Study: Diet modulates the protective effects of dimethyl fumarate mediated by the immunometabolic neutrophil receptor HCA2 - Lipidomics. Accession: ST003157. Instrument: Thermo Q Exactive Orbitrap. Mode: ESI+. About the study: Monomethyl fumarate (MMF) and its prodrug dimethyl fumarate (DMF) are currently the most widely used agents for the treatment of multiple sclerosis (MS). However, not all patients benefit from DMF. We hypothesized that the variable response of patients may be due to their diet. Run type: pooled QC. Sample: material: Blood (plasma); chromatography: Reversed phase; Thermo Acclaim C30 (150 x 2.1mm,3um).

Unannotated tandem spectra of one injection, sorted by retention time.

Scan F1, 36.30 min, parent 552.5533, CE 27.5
mass/charge & Int. \\
492.4980 & 100 \\

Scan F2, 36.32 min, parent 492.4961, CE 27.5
mass/charge & Int. \\
91.9505 & 7 \\
172.9906 & 5 \\
243.9757 & 4 \\
492.4980 & 100 \\

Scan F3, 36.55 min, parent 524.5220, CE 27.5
mass/charge & Int. \\
464.4662 & 100 \\

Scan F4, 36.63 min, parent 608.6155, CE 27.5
mass/charge & Int. \\
60.9508 & 6 \\
91.9522 & 9 \\
548.5607 & 100 \\

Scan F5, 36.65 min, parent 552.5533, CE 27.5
mass/charge & Int. \\
492.4973 & 100 \\

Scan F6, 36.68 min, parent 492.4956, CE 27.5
mass/charge & Int. \\
91.9528 & 15 \\
121.0516 & 5 \\
401.2407 & 6 \\
418.3781 & 6 \\
492.4987 & 100 \\

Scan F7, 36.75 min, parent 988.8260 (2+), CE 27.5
mass/charge & Int. \\
146.8528 & 5 \\
158.9648 & 7 \\
226.9521 & 100 \\
240.9677 & 65 \\
266.0747 & 6 \\
289.2925 & 8 \\
294.9422 & 9 \\
308.9557 & 12 \\
362.9281 & 40 \\
376.9431 & 61 \\
430.9167 & 43 \\
433.6803 & 7 \\
434.8740 & 7 \\
444.9320 & 54 \\
512.9213 & 17 \\
531.0891 & 9 \\
1520.5604 & 10 \\

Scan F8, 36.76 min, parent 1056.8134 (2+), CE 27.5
mass/charge & Int. \\
154.8959 & 8 \\
158.9647 & 21 \\
226.9521 & 100 \\
233.4956 & 10 \\
240.9680 & 48 \\
362.9275 & 83 \\
367.2669 & 11 \\
376.9439 & 76 \\
430.9162 & 49 \\
444.9305 & 73 \\
498.9047 & 18 \\
512.9204 & 15 \\
671.3560 & 13 \\
937.3449 & 16 \\
2090.6765 & 18 \\

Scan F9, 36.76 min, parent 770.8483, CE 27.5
mass/charge & Int. \\
53.9300 & 5 \\
90.9767 & 11 \\
91.9513 & 21 \\
158.9647 & 16 \\
226.9521 & 100 \\
362.9281 & 16 \\
447.1721 & 8 \\

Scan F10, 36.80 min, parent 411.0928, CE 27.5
mass/charge & Int. \\
74.9345 & 5 \\
91.9492 & 8 \\
156.0967 & 7 \\
222.8895 & 7 \\
262.0967 & 6 \\
262.7860 & 6 \\
411.0949 & 100 \\
